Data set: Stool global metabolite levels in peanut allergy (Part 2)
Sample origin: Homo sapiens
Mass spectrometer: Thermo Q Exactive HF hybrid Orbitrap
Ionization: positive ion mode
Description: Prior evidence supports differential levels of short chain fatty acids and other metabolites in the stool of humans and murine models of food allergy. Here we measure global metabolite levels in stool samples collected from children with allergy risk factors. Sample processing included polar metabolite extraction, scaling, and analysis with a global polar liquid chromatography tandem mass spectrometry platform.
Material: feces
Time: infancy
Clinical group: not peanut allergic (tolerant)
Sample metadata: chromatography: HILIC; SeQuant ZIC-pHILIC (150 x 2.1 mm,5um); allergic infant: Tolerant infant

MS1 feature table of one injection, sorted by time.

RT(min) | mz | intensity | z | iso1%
3.37 | 237.1854 | 8.6e4 | - | -
3.37 | 454.3919 | 8.5e4 | - | -
3.40 | 468.3706 | 2.8e5 | 1 | 23
3.40 | 433.2819 | 2.7e5 | - | -
3.40 | 257.1740 | 2.7e5 | - | -
3.40 | 394.1878 | 2.2e5 | - | -
3.40 | 785.5923 | 1.8e5 | 1 | 57
3.40 | 291.1967 | 1.8e5 | - | -
3.40 | 358.2804 | 1.7e5 | - | -
3.40 | 193.1439 | 1.6e5 | - | -
3.40 | 314.2161 | 1.5e5 | - | -
3.40 | 330.2366 | 1.5e5 | - | -
3.40 | 319.1305 | 1.5e5 | - | -
3.40 | 232.1550 | 1.4e5 | - | -
3.40 | 299.1979 | 1.3e5 | - | -
3.40 | 555.3118 | 1.3e5 | - | -
3.40 | 280.1736 | 1.2e5 | - | -
3.40 | 360.2365 | 1.1e5 | - | -
3.40 | 375.2890 | 1.1e5 | - | -
3.40 | 247.1660 | 1.1e5 | - | -
3.40 | 210.1703 | 1.1e5 | - | -
3.40 | 277.1568 | 9.7e4 | - | -
3.40 | 303.1351 | 9.5e4 | - | -
3.40 | 531.3076 | 8.4e4 | - | -
3.43 | 234.1339 | 5.5e5 | - | -
3.43 | 231.1593 | 3.4e5 | - | -
3.43 | 333.1440 | 3.0e5 | - | -
3.43 | 212.1283 | 2.9e5 | - | -
3.43 | 327.1999 | 2.7e5 | - | -
3.43 | 346.2601 | 2.6e5 | - | -
3.43 | 213.0916 | 2.3e5 | - | -
3.43 | 394.1838 | 2.1e5 | - | -
3.43 | 211.1444 | 1.7e5 | - | -
3.43 | 484.3615 | 1.5e5 | - | -
3.43 | 411.3278 | 1.5e5 | - | -
3.43 | 471.3851 | 1.3e5 | - | -
3.43 | 453.3598 | 1.2e5 | - | -
3.43 | 314.2184 | 1.2e5 | - | -
3.43 | 371.2275 | 1.1e5 | - | -
3.43 | 233.1498 | 1.1e5 | - | -
3.43 | 160.1335 | 1.1e5 | - | -
3.43 | 215.1282 | 1.1e5 | - | -
3.43 | 235.1692 | 1.1e5 | - | -
3.43 | 319.1271 | 1.0e5 | - | -
3.43 | 221.1544 | 1.0e5 | - | -
3.43 | 223.1544 | 9.5e4 | - | -
3.43 | 201.1237 | 9.1e4 | - | -
3.43 | 301.1179 | 8.5e4 | - | -
3.43 | 399.3247 | 8.2e4 | - | -
3.46 | 389.2566 | 5.6e5 | 1 | 18
3.46 | 470.3819 | 5.0e5 | 1 | 24
3.46 | 166.0867 | 4.9e5 | - | -
3.46 | 120.0812 | 4.5e5 | - | -
3.46 | 327.2022 | 3.5e5 | - | -
3.46 | 172.0970 | 2.4e5 | - | -
3.46 | 257.1755 | 2.4e5 | - | -
3.46 | 259.1660 | 2.4e5 | - | -
3.46 | 259.1646 | 2.3e5 | - | -
3.46 | 248.1862 | 2.2e5 | - | -
3.46 | 306.1180 | 1.7e5 | - | -
3.46 | 213.1124 | 1.7e5 | - | -
3.46 | 393.1535 | 1.6e5 | - | -
3.46 | 234.1162 | 1.6e5 | - | -
3.46 | 137.0600 | 1.6e5 | - | -
3.46 | 230.0815 | 1.5e5 | - | -
3.46 | 190.1439 | 1.4e5 | - | -
3.46 | 230.1751 | 1.4e5 | - | -
3.46 | 288.1076 | 1.4e5 | - | -
3.46 | 225.1489 | 1.3e5 | - | -
3.46 | 232.1542 | 1.3e5 | - | -
3.46 | 230.1395 | 1.2e5 | - | -
3.46 | 297.1264 | 1.2e5 | - | -
3.46 | 382.2608 | 1.2e5 | - | -
3.46 | 303.1922 | 1.1e5 | - | -
3.46 | 422.2921 | 1.1e5 | - | -
3.46 | 458.3112 | 1.0e5 | - | -
3.46 | 417.3357 | 1.0e5 | - | -
3.46 | 239.1280 | 9.4e4 | - | -
3.46 | 163.0756 | 9.0e4 | - | -
3.46 | 228.1601 | 8.7e4 | - | -
3.48 | 470.3864 | 4.3e5 | 1 | 28
3.48 | 201.1601 | 3.8e5 | - | -
3.48 | 254.1384 | 3.7e5 | - | -
3.48 | 490.2824 | 3.1e5 | - | -
3.48 | 150.0586 | 3.0e5 | - | -
3.48 | 428.2986 | 3.0e5 | 1 | 24
3.48 | 316.2226 | 2.4e5 | - | -
3.48 | 167.1070 | 1.9e5 | - | -
3.48 | 203.1393 | 1.9e5 | - | -
3.48 | 270.1901 | 1.9e5 | - | -
3.48 | 193.1227 | 1.9e5 | - | -
3.48 | 248.1851 | 1.7e5 | - | -
3.48 | 269.1751 | 1.6e5 | - | -
3.48 | 241.1431 | 1.5e5 | - | -
3.48 | 336.1817 | 1.5e5 | - | -
3.48 | 392.3137 | 1.2e5 | - | -
3.48 | 318.1828 | 1.1e5 | - | -
3.48 | 209.1286 | 9.6e4 | - | -
3.48 | 184.1081 | 8.7e4 | - | -
3.48 | 382.2571 | 8.6e4 | - | -
